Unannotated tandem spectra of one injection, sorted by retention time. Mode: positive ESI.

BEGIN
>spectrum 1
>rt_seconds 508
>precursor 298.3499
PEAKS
85.101; 60
107.086; 48
296.306; 47
298.351; 999
END

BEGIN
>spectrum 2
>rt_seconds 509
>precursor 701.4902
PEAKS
117.092; 14
175.134; 14
184.077; 14
309.283; 18
310.288; 16
311.288; 16
365.139; 14
699.470; 189
699.968; 126
701.490; 999
END

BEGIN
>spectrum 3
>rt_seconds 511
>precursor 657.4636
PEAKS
117.093; 55
133.087; 27
175.136; 15
309.280; 15
310.281; 21
467.349; 14
654.450; 21
655.445; 146
655.938; 87
657.463; 999
END

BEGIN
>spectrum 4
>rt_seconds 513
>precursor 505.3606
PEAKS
99.082; 324
115.077; 215
157.124; 999
295.188; 161
309.285; 395
353.233; 228
371.247; 364
411.278; 188
429.285; 261
487.333; 194
END

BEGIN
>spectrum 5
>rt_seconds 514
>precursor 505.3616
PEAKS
99.082; 248
115.077; 378
157.124; 999
215.167; 192
295.190; 250
309.283; 344
353.234; 222
371.245; 395
429.288; 351
469.316; 187
END

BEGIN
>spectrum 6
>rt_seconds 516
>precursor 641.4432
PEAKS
117.093; 22
175.135; 21
186.125; 10
233.177; 13
389.256; 13
447.298; 16
505.340; 12
638.439; 10
639.442; 11
641.443; 999
END

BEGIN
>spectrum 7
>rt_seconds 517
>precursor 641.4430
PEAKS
117.092; 34
157.123; 8
175.134; 18
233.177; 11
389.255; 14
447.297; 17
505.341; 16
563.383; 9
638.429; 9
641.443; 999
END

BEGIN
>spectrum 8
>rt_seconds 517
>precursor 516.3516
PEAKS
95.089; 9
157.122; 21
309.277; 11
317.176; 8
371.245; 12
429.288; 8
475.318; 8
495.330; 20
513.352; 22
516.352; 999
END

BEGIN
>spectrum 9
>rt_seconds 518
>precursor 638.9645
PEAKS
117.092; 999
175.135; 579
233.179; 413
389.255; 636
447.299; 573
505.341; 377
563.380; 410
621.426; 340
635.430; 245
637.438; 292
END

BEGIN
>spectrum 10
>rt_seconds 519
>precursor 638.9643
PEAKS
117.093; 999
157.105; 316
157.124; 329
175.134; 600
233.176; 333
389.255; 459
447.302; 576
505.338; 566
563.381; 402
635.429; 302
END

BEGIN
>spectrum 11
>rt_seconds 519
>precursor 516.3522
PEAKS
157.124; 21
475.322; 20
495.832; 20
513.382; 50
514.392; 29
516.352; 999
END

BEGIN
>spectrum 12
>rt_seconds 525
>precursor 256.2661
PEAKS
69.075; 38
70.067; 105
71.088; 38
83.087; 37
84.083; 145
85.105; 56
97.103; 63
98.098; 47
238.254; 130
256.266; 999
END

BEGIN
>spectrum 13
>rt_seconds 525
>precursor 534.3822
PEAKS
99.082; 389
115.077; 258
157.124; 999
295.190; 175
353.235; 273
371.243; 270
429.287; 289
469.318; 158
487.324; 158
531.393; 269
END

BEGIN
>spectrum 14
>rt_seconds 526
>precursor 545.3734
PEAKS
99.084; 7
157.124; 29
337.105; 11
429.287; 8
524.347; 17
524.847; 9
542.361; 7
542.864; 9
543.432; 10
545.373; 999
END

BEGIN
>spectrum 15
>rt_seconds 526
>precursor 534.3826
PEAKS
99.082; 364
115.077; 201
157.124; 999
158.127; 133
295.189; 192
353.231; 145
371.245; 251
429.287; 266
487.334; 138
531.393; 129
END

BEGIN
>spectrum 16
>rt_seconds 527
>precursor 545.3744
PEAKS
99.082; 6
115.077; 7
157.124; 30
337.109; 10
371.244; 6
429.286; 6
524.352; 15
542.368; 8
543.424; 9
545.374; 999
END

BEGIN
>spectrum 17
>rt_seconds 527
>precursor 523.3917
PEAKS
59.052; 119
81.073; 115
87.045; 130
97.068; 110
99.083; 383
115.077; 353
117.093; 999
157.124; 493
175.136; 343
233.178; 144
END

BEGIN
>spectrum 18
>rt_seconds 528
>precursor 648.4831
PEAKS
87.047; 65
99.082; 104
108.088; 81
115.077; 94
117.092; 418
157.125; 102
175.135; 253
233.177; 128
337.108; 999
338.111; 146
END

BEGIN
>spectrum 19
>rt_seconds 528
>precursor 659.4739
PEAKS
117.093; 999
175.135; 741
233.177; 345
313.202; 251
331.213; 192
389.255; 439
447.297; 394
505.340; 342
563.384; 281
621.427; 249
END

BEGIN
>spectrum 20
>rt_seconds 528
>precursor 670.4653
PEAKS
117.093; 27
175.135; 24
371.244; 8
389.258; 13
447.297; 19
505.342; 15
563.380; 9
621.421; 9
667.521; 10
670.465; 999
END

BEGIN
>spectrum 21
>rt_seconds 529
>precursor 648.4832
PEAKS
87.046; 83
99.081; 109
108.088; 111
115.077; 110
117.092; 382
157.125; 120
175.135; 293
233.176; 122
337.109; 999
338.112; 135
END

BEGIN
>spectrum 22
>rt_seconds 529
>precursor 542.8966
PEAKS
99.083; 191
157.124; 999
158.130; 210
337.106; 138
371.244; 156
429.282; 137
487.335; 178
524.352; 407
524.853; 258
541.357; 272
END

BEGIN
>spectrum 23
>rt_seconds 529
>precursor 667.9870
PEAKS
117.093; 999
175.135; 704
186.127; 324
233.176; 363
331.211; 253
389.257; 409
447.299; 525
505.339; 249
563.383; 287
621.424; 323
END

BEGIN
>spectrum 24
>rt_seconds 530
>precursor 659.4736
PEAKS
117.092; 999
175.134; 754
233.177; 336
313.200; 262
331.214; 268
389.254; 587
447.297; 510
505.340; 465
563.383; 424
621.425; 389
END

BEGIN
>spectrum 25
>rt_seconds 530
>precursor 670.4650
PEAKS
117.093; 23
175.135; 21
186.124; 11
233.176; 11
389.256; 17
407.207; 11
447.299; 20
505.340; 17
667.517; 11
670.465; 999
END

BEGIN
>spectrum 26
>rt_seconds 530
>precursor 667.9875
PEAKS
117.093; 999
175.135; 850
186.127; 469
233.177; 408
389.254; 527
447.295; 841
505.342; 505
524.510; 359
563.380; 320
665.495; 491
END

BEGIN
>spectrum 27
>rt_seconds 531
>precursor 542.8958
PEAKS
117.093; 303
139.079; 174
157.125; 999
233.080; 168
337.108; 463
371.247; 256
524.348; 275
524.850; 217
540.403; 196
541.349; 252
END

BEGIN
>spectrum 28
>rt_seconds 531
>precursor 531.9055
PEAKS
99.082; 149
115.077; 191
157.124; 565
203.178; 82
295.195; 83
353.230; 127
371.246; 112
429.285; 227
487.329; 132
529.413; 999
END

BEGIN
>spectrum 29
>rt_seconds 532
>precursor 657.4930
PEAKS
115.077; 740
117.092; 999
175.135; 648
331.212; 306
389.256; 669
447.298; 638
505.341; 483
563.380; 456
621.425; 457
657.494; 518
END

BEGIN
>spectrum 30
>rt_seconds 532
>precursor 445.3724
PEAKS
159.119; 76
213.165; 78
315.100; 91
381.355; 78
389.173; 87
425.344; 209
427.359; 83
442.345; 80
443.340; 999
445.368; 123
END

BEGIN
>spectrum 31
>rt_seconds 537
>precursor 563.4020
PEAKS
99.082; 226
115.077; 126
117.093; 130
157.124; 999
158.127; 142
295.193; 126
371.246; 211
429.285; 232
527.358; 125
561.381; 123
END

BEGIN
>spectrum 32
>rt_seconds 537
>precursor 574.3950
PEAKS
99.082; 13
117.093; 7
157.124; 31
257.030; 20
261.111; 10
337.106; 18
429.281; 6
553.367; 12
571.381; 6
574.393; 999
END

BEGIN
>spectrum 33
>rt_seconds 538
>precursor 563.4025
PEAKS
99.082; 260
115.077; 204
117.092; 113
157.123; 999
215.165; 130
295.189; 123
371.244; 213
411.276; 101
429.286; 235
487.325; 110
END

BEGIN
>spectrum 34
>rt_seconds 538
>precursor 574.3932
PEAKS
99.082; 11
115.076; 8
157.123; 30
337.108; 8
371.244; 6
429.285; 5
553.370; 11
553.868; 7
571.389; 6
574.393; 999
END

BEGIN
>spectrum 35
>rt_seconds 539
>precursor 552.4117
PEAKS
59.053; 99
81.072; 92
97.066; 131
99.082; 282
115.076; 329
117.092; 999
157.123; 734
175.135; 403
233.178; 190
550.633; 329
END

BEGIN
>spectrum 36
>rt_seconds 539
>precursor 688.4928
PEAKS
117.092; 999
175.134; 785
233.177; 362
313.201; 237
389.255; 308
447.296; 313
505.340; 212
563.378; 208
621.424; 247
679.465; 207
END

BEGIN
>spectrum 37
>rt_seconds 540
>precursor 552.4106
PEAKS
81.071; 79
87.044; 62
97.066; 82
99.082; 298
115.076; 386
117.092; 999
157.123; 597
175.134; 378
233.177; 117
550.634; 218
END

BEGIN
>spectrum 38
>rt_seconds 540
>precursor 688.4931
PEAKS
117.092; 999
175.133; 638
233.176; 412
313.200; 242
389.253; 381
447.294; 440
505.338; 312
563.381; 220
621.423; 232
679.464; 248
END

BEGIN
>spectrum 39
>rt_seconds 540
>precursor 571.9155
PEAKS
99.082; 232
115.077; 185
157.123; 999
215.166; 118
217.106; 187
337.107; 143
371.243; 140
553.373; 287
553.877; 177
569.448; 302
END

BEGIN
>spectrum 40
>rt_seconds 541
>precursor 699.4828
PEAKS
117.092; 36
175.133; 26
184.074; 16
186.124; 14
233.176; 17
389.254; 15
447.297; 21
505.335; 14
563.382; 14
699.483; 999
END

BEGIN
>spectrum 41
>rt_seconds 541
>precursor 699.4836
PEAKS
117.092; 33
175.133; 25
186.126; 14
233.176; 14
313.200; 14
389.254; 26
447.295; 16
505.341; 17
563.385; 18
699.484; 999
END

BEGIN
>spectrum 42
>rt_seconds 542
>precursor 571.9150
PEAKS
99.082; 284
115.077; 272
157.124; 999
215.163; 208
217.106; 271
337.110; 305
371.247; 192
429.280; 157
553.365; 355
569.445; 718
END

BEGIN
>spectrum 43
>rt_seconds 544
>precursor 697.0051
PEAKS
115.077; 374
117.091; 999
175.135; 726
186.126; 466
233.175; 388
389.255; 812
447.298; 665
505.340; 565
563.381; 579
693.464; 476
END

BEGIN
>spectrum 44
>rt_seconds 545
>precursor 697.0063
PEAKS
115.076; 749
117.093; 999
157.106; 491
175.134; 644
389.252; 633
447.298; 676
505.336; 631
679.462; 476
693.463; 528
694.464; 490
END

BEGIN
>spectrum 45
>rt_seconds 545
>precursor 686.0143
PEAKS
115.077; 999
117.092; 971
175.133; 535
387.237; 311
389.252; 641
447.296; 619
505.337; 455
563.382; 373
621.424; 365
683.451; 358
END

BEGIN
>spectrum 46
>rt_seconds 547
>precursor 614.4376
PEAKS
99.083; 237
117.092; 219
157.124; 999
215.170; 147
261.134; 275
371.239; 126
429.282; 164
545.368; 126
611.451; 147
612.432; 152
END

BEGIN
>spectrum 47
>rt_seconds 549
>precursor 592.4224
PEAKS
99.081; 248
115.076; 202
117.093; 118
157.124; 999
158.127; 119
215.166; 160
353.233; 144
371.244; 175
429.284; 229
487.324; 112
END

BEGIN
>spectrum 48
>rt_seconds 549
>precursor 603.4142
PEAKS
99.082; 7
115.078; 7
157.123; 34
215.165; 9
365.140; 6
371.242; 6
582.390; 7
582.894; 7
600.458; 6
603.414; 999
END

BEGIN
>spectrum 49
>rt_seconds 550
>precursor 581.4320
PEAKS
81.072; 82
87.044; 128
99.082; 273
115.076; 436
117.092; 999
118.094; 62
157.123; 467
175.136; 475
233.176; 173
299.141; 177
END

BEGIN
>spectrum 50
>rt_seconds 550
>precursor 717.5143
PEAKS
115.076; 158
117.092; 999
157.122; 170
175.134; 643
186.126; 175
233.177; 380
389.253; 275
447.297; 250
505.337; 158
563.380; 172
END

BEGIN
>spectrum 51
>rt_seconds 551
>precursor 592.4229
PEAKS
99.082; 319
115.076; 180
117.092; 90
157.123; 999
175.134; 96
215.165; 126
353.233; 112
371.243; 209
429.286; 165
487.327; 101
END

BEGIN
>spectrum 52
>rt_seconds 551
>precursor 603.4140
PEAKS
99.082; 8
115.076; 7
157.124; 30
215.164; 7
371.244; 7
582.388; 9
582.887; 6
603.414; 999
END

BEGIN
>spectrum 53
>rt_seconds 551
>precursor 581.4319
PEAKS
81.072; 122
99.082; 292
115.076; 422
117.092; 999
118.096; 137
157.124; 595
158.127; 115
175.133; 521
233.178; 189
299.140; 193
END

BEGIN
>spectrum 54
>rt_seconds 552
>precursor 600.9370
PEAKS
99.082; 250
115.076; 215
117.091; 164
157.124; 999
158.128; 120
215.167; 179
353.233; 99
371.243; 190
429.286; 136
582.387; 209
END

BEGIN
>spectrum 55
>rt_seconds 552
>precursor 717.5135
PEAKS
117.092; 999
157.123; 205
175.134; 659
186.125; 252
233.176; 410
389.253; 422
447.295; 453
505.338; 338
563.380; 301
621.425; 302
END

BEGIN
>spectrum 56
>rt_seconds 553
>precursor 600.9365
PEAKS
99.082; 272
115.077; 248
157.123; 999
158.128; 169
215.166; 153
233.177; 130
371.244; 140
429.286; 157
582.387; 239
582.893; 167
END

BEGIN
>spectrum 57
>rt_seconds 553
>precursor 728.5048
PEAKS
117.092; 36
175.134; 22
389.253; 19
447.296; 23
505.338; 26
725.502; 47
725.837; 45
726.173; 31
726.508; 23
728.504; 999
END

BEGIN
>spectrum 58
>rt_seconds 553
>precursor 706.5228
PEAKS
87.046; 392
99.082; 287
108.087; 406
115.076; 407
117.092; 999
137.108; 195
157.123; 410
175.133; 739
233.175; 309
365.139; 476
END

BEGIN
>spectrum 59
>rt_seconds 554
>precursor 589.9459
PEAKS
99.082; 281
115.076; 182
117.092; 141
157.124; 999
215.165; 127
233.176; 106
295.190; 122
353.232; 106
371.244; 183
429.285; 204
END

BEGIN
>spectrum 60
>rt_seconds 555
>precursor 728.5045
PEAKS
117.092; 27
175.134; 24
389.253; 26
447.295; 29
505.337; 24
563.381; 23
725.504; 44
725.839; 43
726.172; 35
728.505; 999
END

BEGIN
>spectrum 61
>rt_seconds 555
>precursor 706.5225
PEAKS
87.046; 450
99.082; 294
108.088; 603
115.077; 477
117.092; 999
137.108; 280
157.123; 394
175.134; 813
233.175; 290
365.138; 563
END

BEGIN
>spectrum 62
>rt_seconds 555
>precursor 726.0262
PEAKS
117.092; 999
175.134; 681
233.177; 478
337.107; 465
389.253; 592
447.296; 695
505.337; 632
563.379; 669
621.421; 535
723.396; 473
END

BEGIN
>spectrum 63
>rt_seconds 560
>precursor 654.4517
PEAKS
157.126; 42
264.271; 32
282.282; 77
300.294; 31
337.108; 999
338.112; 260
339.116; 50
620.608; 29
638.617; 62
654.452; 805
END

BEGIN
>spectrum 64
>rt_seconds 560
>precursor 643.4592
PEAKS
99.082; 346
115.076; 153
157.124; 999
215.167; 172
295.188; 105
371.246; 173
487.323; 107
640.443; 166
641.498; 107
643.464; 174
END

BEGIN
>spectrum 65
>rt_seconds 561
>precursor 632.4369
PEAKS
99.083; 10
157.124; 41
215.167; 8
353.231; 6
371.244; 6
429.284; 7
611.414; 7
629.416; 12
629.750; 9
632.437; 999
END

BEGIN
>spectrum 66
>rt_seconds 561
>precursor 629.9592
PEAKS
99.082; 231
115.077; 165
117.093; 158
157.124; 999
177.118; 111
215.166; 253
429.285; 133
611.414; 117
626.939; 125
627.487; 135
END

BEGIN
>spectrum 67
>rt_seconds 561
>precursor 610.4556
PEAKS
97.065; 88
99.083; 384
115.077; 384
117.092; 999
157.124; 701
158.127; 76
175.134; 466
233.178; 130
423.368; 194
607.462; 85
END

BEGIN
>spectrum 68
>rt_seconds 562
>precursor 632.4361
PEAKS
99.082; 9
115.077; 6
157.124; 38
215.166; 7
371.244; 7
611.411; 10
611.911; 5
632.436; 999
END

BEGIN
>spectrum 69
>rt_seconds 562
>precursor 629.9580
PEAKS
99.081; 256
115.076; 98
117.092; 99
157.124; 999
158.126; 87
177.119; 95
215.167; 137
371.244; 79
429.284; 122
611.412; 160
END

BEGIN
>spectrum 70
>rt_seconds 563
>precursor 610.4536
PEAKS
99.083; 311
115.076; 444
117.092; 999
118.095; 71
157.124; 607
158.127; 77
175.135; 462
176.138; 80
233.176; 146
423.365; 79
END

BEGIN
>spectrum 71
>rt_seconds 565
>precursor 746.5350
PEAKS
117.092; 999
157.123; 318
175.133; 718
233.176; 434
389.253; 586
447.296; 637
505.337; 451
563.381; 424
621.423; 331
737.507; 281
END

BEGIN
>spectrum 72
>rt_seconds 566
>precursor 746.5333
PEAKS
115.076; 424
117.092; 999
175.134; 834
233.175; 503
389.252; 703
447.296; 736
505.338; 699
563.380; 671
621.424; 476
679.464; 403
END

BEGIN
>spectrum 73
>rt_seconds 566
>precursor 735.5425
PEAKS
87.046; 369
99.082; 272
108.087; 538
115.076; 370
117.092; 999
137.107; 239
157.124; 435
166.128; 115
175.134; 878
233.175; 387
END

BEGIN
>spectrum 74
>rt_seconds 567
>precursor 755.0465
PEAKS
117.092; 999
157.105; 663
175.133; 996
233.175; 517
389.252; 772
447.294; 785
505.336; 681
563.380; 659
621.421; 619
679.464; 460
END

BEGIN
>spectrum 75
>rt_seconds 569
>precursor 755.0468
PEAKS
115.076; 587
117.092; 999
157.122; 444
175.133; 452
389.251; 611
447.295; 648
505.338; 719
563.382; 635
621.423; 524
679.462; 355
END

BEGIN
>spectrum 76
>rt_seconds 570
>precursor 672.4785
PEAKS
99.082; 360
115.077; 249
117.093; 244
157.123; 999
215.164; 118
371.241; 255
429.284; 189
487.326; 115
669.099; 121
669.531; 142
END

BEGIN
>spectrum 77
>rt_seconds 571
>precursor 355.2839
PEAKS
71.090; 49
353.202; 51
355.283; 999
END

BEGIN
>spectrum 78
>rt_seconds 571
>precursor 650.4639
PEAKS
99.082; 64
117.092; 31
157.124; 282
215.165; 55
337.106; 999
338.110; 165
353.232; 35
371.241; 49
429.287; 59
648.759; 38
END

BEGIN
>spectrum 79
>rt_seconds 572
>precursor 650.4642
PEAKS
99.081; 127
115.076; 75
117.092; 62
157.123; 441
215.165; 89
295.188; 59
337.106; 999
338.110; 202
371.242; 82
429.285; 82
END

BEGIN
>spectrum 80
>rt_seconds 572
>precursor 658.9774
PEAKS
99.082; 190
115.076; 208
117.092; 146
157.124; 999
177.119; 157
215.166; 258
282.280; 149
371.241; 205
655.458; 210
655.958; 276
END

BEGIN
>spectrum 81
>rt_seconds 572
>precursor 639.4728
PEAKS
99.082; 350
115.076; 379
117.092; 999
157.123; 710
158.126; 83
175.134; 653
176.136; 85
233.175; 248
234.179; 93
637.457; 135
END

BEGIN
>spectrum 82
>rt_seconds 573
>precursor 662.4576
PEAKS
99.082; 20
115.077; 17
157.123; 106
158.127; 20
215.164; 17
371.243; 18
429.285; 24
640.430; 23
662.459; 999
END

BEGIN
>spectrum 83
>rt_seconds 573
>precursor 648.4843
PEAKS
99.081; 235
115.076; 156
117.091; 110
157.123; 886
158.127; 96
215.165; 155
337.106; 999
338.110; 155
371.241; 126
429.284; 183
END

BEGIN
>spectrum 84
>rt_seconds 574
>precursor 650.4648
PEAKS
99.082; 282
115.077; 162
117.093; 109
157.124; 999
158.127; 110
215.165; 162
337.107; 975
338.109; 167
371.242; 168
429.285; 185
END

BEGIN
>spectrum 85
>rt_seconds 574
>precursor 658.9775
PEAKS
99.081; 245
115.077; 183
117.091; 104
157.123; 999
158.128; 102
177.120; 119
215.165; 213
371.242; 133
429.283; 114
640.435; 129
END

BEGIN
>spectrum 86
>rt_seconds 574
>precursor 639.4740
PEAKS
97.066; 96
99.081; 329
101.098; 70
115.076; 396
117.092; 999
157.124; 700
158.127; 78
175.134; 472
233.176; 248
291.215; 79
END

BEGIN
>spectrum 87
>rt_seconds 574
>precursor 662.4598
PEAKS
99.081; 20
157.123; 111
215.164; 22
371.243; 18
429.287; 17
640.431; 23
660.441; 17
662.459; 999
END

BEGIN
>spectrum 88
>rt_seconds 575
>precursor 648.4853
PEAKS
99.082; 304
115.076; 152
117.092; 107
157.123; 999
158.127; 104
215.166; 197
337.107; 751
353.232; 110
371.242; 191
429.285; 169
END

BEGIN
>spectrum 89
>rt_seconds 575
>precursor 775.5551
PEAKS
117.092; 999
175.134; 885
186.124; 345
233.176; 531
389.253; 470
447.294; 480
505.338; 510
563.378; 400
621.423; 338
679.464; 328
END

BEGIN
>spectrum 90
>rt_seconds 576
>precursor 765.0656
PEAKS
87.045; 211
99.082; 261
108.087; 449
115.076; 383
117.092; 999
137.109; 175
157.123; 486
175.134; 873
233.176; 431
291.220; 122
END

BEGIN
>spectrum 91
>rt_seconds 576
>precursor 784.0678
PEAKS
117.092; 999
175.133; 832
186.125; 635
233.175; 560
389.252; 485
447.294; 681
505.338; 601
563.379; 646
621.420; 452
679.465; 431
END

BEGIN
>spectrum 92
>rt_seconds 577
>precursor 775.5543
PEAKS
115.076; 443
117.092; 999
175.133; 822
233.177; 455
389.252; 571
447.296; 776
505.336; 640
563.380; 465
621.422; 508
679.463; 380
END

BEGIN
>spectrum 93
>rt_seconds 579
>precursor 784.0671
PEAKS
117.092; 999
175.134; 996
186.125; 508
233.175; 666
389.253; 710
447.294; 949
505.337; 825
563.379; 627
621.420; 645
679.464; 652
END

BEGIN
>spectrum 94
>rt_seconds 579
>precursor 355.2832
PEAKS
149.061; 42
355.283; 999
END

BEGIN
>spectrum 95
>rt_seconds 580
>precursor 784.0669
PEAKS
117.092; 999
175.134; 691
233.176; 694
389.251; 879
447.293; 971
505.337; 875
563.381; 843
621.422; 773
679.464; 640
737.508; 543
END

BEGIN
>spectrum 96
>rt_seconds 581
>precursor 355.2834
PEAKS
130.997; 59
353.269; 62
355.283; 999
END

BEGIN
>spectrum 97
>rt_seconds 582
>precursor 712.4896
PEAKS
99.082; 35
108.088; 62
115.077; 57
117.091; 73
137.110; 31
157.123; 113
175.134; 37
505.340; 25
679.467; 27
712.489; 999
END

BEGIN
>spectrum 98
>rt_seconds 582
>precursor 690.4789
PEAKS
99.080; 20
115.077; 24
157.123; 66
175.136; 12
429.291; 12
552.538; 20
687.449; 18
688.129; 12
688.469; 29
690.476; 999
END

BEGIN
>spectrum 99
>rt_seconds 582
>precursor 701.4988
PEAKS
99.081; 297
115.076; 232
117.092; 378
157.123; 999
215.165; 214
262.254; 398
365.137; 193
371.240; 167
698.132; 380
698.469; 339
END

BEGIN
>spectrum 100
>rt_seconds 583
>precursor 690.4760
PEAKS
99.083; 17
115.076; 12
117.091; 15
157.124; 62
177.118; 9
215.164; 11
371.241; 12
429.283; 8
552.538; 8
690.477; 999
END

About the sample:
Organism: Homo sapiens
Acquired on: maXis
Study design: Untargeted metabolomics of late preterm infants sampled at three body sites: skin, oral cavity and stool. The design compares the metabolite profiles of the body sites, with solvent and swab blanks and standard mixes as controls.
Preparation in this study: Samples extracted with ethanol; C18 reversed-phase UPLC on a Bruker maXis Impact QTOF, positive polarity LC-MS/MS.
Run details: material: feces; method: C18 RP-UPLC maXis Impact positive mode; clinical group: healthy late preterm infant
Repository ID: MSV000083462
